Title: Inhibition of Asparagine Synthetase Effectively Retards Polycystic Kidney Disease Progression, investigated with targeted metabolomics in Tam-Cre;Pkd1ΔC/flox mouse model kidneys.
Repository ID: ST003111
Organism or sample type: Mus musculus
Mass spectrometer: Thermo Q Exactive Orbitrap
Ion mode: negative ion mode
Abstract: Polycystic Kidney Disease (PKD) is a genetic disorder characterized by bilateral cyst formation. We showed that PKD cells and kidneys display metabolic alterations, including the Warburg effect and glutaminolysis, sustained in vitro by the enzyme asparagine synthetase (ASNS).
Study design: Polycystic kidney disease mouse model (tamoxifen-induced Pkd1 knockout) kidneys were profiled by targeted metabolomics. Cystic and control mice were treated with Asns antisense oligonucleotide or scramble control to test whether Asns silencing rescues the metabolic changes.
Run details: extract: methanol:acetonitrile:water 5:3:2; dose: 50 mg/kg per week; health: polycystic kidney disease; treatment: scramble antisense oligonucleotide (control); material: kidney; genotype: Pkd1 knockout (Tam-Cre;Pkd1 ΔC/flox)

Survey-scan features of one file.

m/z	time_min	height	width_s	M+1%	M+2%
116.929	0.02	1.5e6	3	-	-
83.025	0.05	9.6e5	4	-	-
83.025	0.12	8.8e5	2	-	-
83.025	0.14	8.8e5	1	-	-
116.929	0.16	1.6e6	5	-	-
83.025	0.16	8.6e5	2	-	-
83.025	0.19	9.2e5	1	-	-
83.025	0.29	9.4e5	10	-	-
83.025	0.38	9.2e5	2	-	-
145.963	0.40	2.0e6	4	-	-
83.025	0.40	9.1e5	1	-	-
116.929	0.41	1.5e6	5	-	-
116.929	0.48	1.4e6	1	-	-
116.929	0.49	1.4e6	2	-	-
83.025	0.49	9.1e5	3	-	-
234.976	0.52	1.0e6	17	6	-
116.929	0.53	1.3e6	3	-	-
535.084	0.53	1.1e6	2	36	-
133.014	0.54	4.1e6	1	-	-
196.976	0.54	8.6e5	2	5	5
305.069	0.56	1.1e7	2	23	-
117.019	0.56	9.1e6	2	-	-
611.145	0.56	5.0e6	3	24	10
606.074	0.56	4.7e6	2	19	5
565.048	0.56	3.2e6	2	18	5
302.534	0.56	2.8e6	2	3	-
96.960	0.56	1.6e6	2	-	-
115.004	0.56	1.3e6	2	-	-
306.067	0.56	8.8e5	2	22	-
173.009	0.56	1.9e6	2	7	-
306.961	0.56	1.2e6	2	7	38
147.030	0.56	8.5e5	2	-	-
133.014	0.57	1.3e7	2	-	-
171.006	0.57	3.2e6	1	-	-
117.019	0.57	1.3e7	3	5	1
426.022	0.57	4.5e6	3	11	2
73.030	0.57	9.7e5	3	5	-
83.025	0.57	9.7e5	4	-	-
171.006	0.58	6.2e6	1	-	-
78.959	0.58	2.3e6	1	-	-
133.014	0.58	1.7e7	3	5	1
259.022	0.58	1.0e6	3	-	-
146.046	0.59	2.2e7	1	6	1
96.970	0.59	2.0e7	1	-	-
135.030	0.59	1.1e6	1	-	-
134.943	0.59	8.4e5	1	-	-
229.012	0.59	7.5e5	4	-	-
191.020	0.59	1.8e7	2	7	1
171.006	0.59	7.4e6	2	3	-
132.946	0.59	4.2e6	1	-	-
147.030	0.59	1.6e6	2	5	-
268.983	0.59	1.3e6	2	-	-
273.038	0.59	1.1e6	2	8	-
193.035	0.59	1.1e6	1	-	-
425.081	0.59	8.7e5	3	16	10
111.009	0.59	8.6e5	2	-	-
132.030	0.60	1.2e7	2	5	-
194.947	0.60	6.7e6	2	-	-
176.936	0.60	4.8e6	2	-	-
244.023	0.60	1.7e6	2	-	-
445.053	0.60	1.2e6	2	13	-
140.012	0.60	9.2e5	2	-	-
89.024	0.60	2.3e7	1	-	-
80.917	0.60	1.2e6	2	-	-
292.923	0.60	1.2e6	2	-	-
146.046	0.61	2.7e7	1	5	1
78.959	0.61	4.3e6	2	-	-
124.991	0.61	2.5e6	1	-	-
245.043	0.61	1.9e6	2	8	-
78.919	0.61	1.8e6	3	-	-
193.035	0.61	1.5e6	1	-	-
324.094	0.61	1.4e6	2	14	-
110.985	0.61	1.1e6	2	-	-
211.001	0.61	9.2e5	1	-	-
195.051	0.61	1.0e7	2	7	2
132.946	0.61	9.6e6	1	-	-
135.030	0.61	5.1e6	2	6	-
323.029	0.61	4.6e6	2	10	-
286.060	0.61	4.0e6	2	10	5
134.943	0.61	3.2e6	2	-	-
356.099	0.61	2.4e6	2	16	-
387.117	0.61	1.8e6	3	19	-
165.040	0.61	1.8e6	2	-	-
149.046	0.61	1.0e6	2	-	-
119.035	0.61	9.5e5	1	-	-
175.025	0.61	1.9e8	2	0	1
96.970	0.61	3.2e7	2	-	-
176.028	0.61	1.3e7	2	2	1
347.040	0.61	1.1e7	1	11	2
115.004	0.61	6.5e6	2	4	-
362.051	0.61	5.1e6	1	8	-
230.997	0.61	3.2e6	1	-	-
136.892	0.61	3.0e6	3	-	-
187.042	0.61	2.9e6	1	-	-
80.917	0.61	2.3e6	1	-	-
242.991	0.61	1.6e6	2	-	-
226.996	0.61	1.6e6	2	9	25
237.989	0.61	1.5e6	1	-	-
256.949	0.61	1.4e6	2	-	-
254.951	0.61	1.3e6	2	-	-
